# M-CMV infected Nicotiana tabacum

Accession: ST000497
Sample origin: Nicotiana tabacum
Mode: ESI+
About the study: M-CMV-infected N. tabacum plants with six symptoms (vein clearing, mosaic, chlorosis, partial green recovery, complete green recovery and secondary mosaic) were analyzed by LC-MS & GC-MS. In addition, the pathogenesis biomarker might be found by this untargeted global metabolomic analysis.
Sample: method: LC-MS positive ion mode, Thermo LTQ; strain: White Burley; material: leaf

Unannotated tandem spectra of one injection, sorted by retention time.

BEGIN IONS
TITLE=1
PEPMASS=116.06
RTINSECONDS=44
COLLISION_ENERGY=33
69.86 314
97.00 10
115.88 999
END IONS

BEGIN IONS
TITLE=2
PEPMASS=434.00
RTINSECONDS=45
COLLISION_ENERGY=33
255.14 496
416.95 999
END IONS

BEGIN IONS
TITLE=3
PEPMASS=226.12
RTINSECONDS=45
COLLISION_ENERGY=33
103.01 215
123.96 999
124.92 63
END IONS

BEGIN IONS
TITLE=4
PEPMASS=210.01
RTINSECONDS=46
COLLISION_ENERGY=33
192.94 999
END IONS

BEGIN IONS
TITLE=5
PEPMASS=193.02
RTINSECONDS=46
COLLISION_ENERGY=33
94.85 28
129.04 44
139.06 43
146.88 999
156.85 855
164.76 98
174.90 152
END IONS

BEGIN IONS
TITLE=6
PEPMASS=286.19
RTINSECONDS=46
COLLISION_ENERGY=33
123.83 999
251.14 145
268.41 21
269.15 71
END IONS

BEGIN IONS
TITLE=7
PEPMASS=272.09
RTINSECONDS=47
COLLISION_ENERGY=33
188.22 24
214.05 60
255.03 999
END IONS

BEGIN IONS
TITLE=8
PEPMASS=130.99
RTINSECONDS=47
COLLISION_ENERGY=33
113.96 999
130.97 204
END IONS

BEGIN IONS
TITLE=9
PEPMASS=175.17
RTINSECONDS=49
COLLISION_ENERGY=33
83.86 45
111.85 999
112.92 24
114.92 26
116.01 29
128.14 327
129.00 876
139.72 23
156.99 341
158.07 33
END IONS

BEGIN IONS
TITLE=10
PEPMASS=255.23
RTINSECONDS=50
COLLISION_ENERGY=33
122.91 999
END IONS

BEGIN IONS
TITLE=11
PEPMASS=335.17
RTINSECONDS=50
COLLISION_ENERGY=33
122.91 999
END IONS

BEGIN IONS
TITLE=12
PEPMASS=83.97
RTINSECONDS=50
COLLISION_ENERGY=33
83.95 999
END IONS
